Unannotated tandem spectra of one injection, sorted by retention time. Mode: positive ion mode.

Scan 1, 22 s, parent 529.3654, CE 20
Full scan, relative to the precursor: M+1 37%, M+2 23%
45.033:95 105.130:21 148.909:21 221.138:71 223.935:21 257.031:21 281.812:21 316.173:33 348.663:21 359.198:100 450.001:21 477.838:21 481.011:21 500.952:21

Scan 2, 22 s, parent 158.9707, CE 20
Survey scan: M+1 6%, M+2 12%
50.657:14 55.933:66 56.942:100 76.256:14 86.271:14 144.708:14

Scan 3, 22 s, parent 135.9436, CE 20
48.786:100 58.916:100 68.743:100 77.488:100 81.876:100 100.603:100 108.260:100 110.836:100

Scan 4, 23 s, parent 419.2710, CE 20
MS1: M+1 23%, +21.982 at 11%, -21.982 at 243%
56.032:96 115.072:17 125.041:17 149.020:100 173.083:17 239.141:87 352.342:17 366.796:17 419.273:81

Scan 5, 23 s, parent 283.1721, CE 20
41.038:65 45.033:100 45.701:6 46.248:6 48.672:6 55.054:20 65.893:6 69.070:34 70.036:21 72.816:19 90.014:6 116.835:6 131.455:6 136.344:6 138.988:6 147.102:31 162.702:6 167.927:10 169.086:23 222.073:17 226.186:6

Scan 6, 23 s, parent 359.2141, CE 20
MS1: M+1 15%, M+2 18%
55.004:16 87.914:16 225.871:20 299.293:98 321.876:16 359.214:100

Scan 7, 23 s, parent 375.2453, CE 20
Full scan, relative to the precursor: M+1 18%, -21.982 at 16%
59.894:3 79.990:3 182.178:3 254.778:3 310.731:3 326.153:3 375.246:100

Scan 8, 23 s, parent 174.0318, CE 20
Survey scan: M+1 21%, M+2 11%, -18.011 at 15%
44.980:100 69.881:100 76.081:100 157.877:100

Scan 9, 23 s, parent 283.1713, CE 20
45.033:100 46.682:9 57.069:38 59.047:62 135.627:9 144.025:9 148.881:37 152.914:9 180.029:9 191.405:9 192.572:9 202.199:9 226.924:9 254.061:9

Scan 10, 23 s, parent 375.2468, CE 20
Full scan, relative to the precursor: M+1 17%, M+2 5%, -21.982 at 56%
69.056:4 90.900:4 96.117:4 129.842:4 148.036:4 208.939:4 214.259:4 237.888:4 255.280:4 264.749:4 341.299:10 362.330:4 375.245:100

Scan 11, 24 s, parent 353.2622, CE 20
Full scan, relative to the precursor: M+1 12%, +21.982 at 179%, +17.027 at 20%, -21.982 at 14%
45.033:100 121.066:15 140.994:25 148.036:4 183.099:18 212.881:4 219.870:15 273.001:4 288.815:4 308.836:4

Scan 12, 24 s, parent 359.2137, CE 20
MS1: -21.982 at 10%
83.021:32 91.917:10 135.088:10 136.965:10 223.998:10 238.956:40 256.918:53 263.043:17 272.082:10 328.400:10 342.179:10 359.214:100

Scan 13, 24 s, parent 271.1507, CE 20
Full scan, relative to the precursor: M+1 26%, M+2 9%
53.002:38 55.935:27 58.071:100 83.032:10 112.844:10 138.949:40 152.929:57 209.851:10 237.113:10 247.071:10 254.071:42

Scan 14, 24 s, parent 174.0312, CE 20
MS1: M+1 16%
51.355:19 55.935:100 68.803:19 70.957:70 129.169:19

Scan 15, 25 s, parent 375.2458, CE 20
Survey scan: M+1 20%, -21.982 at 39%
43.054:10 156.818:12 189.947:3 218.967:15 222.251:3 245.093:3 251.946:14 308.925:3 315.152:14 375.248:100

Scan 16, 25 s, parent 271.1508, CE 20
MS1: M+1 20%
57.069:100 91.099:13 131.931:13 132.903:51 218.147:13 236.030:13 247.150:13 251.834:13 254.247:47

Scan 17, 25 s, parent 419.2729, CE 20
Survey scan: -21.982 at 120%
57.069:59 74.933:10 108.008:10 128.078:10 141.819:10 149.893:10 184.216:10 209.911:10 212.822:12 212.892:14 319.017:10 350.942:10 359.213:17 363.339:43 380.871:10 404.660:12 419.275:100

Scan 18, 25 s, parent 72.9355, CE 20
51.184:7 55.934:100

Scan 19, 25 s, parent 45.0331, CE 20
42.201:100

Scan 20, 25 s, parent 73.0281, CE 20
41.235:100 54.156:100 57.431:100 66.031:100

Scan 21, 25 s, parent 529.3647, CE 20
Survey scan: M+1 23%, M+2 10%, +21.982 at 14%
56.070:20 90.061:100 90.100:20 150.874:20 198.002:20 241.099:20 253.141:65 255.125:20 315.175:39 344.923:20 346.911:20 459.978:20 466.772:20 489.341:20

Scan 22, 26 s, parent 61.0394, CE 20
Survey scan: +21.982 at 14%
43.983:100

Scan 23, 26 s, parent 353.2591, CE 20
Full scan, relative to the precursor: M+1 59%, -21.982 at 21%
61.039:97 76.994:24 105.866:24 168.990:24 209.251:26 209.874:97 231.909:100 242.898:24 246.875:68 251.204:24 254.884:100 255.162:24 261.297:24 291.881:76 315.054:24

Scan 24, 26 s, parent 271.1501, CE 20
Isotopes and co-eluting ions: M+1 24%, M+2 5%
43.054:48 54.978:16 57.056:66 79.889:16 134.936:100 183.176:16 196.915:79 224.184:16 230.964:79 246.091:62 248.796:16

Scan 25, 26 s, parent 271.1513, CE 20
105.070:100 150.942:26 164.971:26 232.278:26 246.123:26 254.250:86 258.270:26

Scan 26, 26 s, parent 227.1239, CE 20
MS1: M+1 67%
45.032:100 86.973:15 104.203:15 114.244:15 119.662:15 127.780:15 147.146:15 147.642:15 150.423:15

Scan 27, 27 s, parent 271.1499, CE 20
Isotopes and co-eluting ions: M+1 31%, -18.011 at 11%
40.977:23 151.920:64 164.842:23 179.001:23 189.919:23 220.057:26 231.130:23 248.738:23 250.278:23 253.156:90 254.246:100

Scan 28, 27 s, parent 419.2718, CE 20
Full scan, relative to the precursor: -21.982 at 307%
119.113:11 162.125:11 189.068:11 195.856:11 225.789:11 277.297:11 282.741:11 284.123:11 357.931:24 386.462:11 419.272:100

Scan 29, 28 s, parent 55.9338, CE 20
55.933:100

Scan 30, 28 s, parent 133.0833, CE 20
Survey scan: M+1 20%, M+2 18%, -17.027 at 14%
54.004:100 59.921:100

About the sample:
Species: Homo sapiens
Instrument: Bruker TIMS tof MS
Material: urine
Extract: FASP filtrate
Sample: chromatography: Reversed phase; Bruker Intensity Solo 1.8 C18-2 (2.1 × 100 mm 1.8 μm 90 Å); factor: Metabolite peak Area; sample source: Urine
Project: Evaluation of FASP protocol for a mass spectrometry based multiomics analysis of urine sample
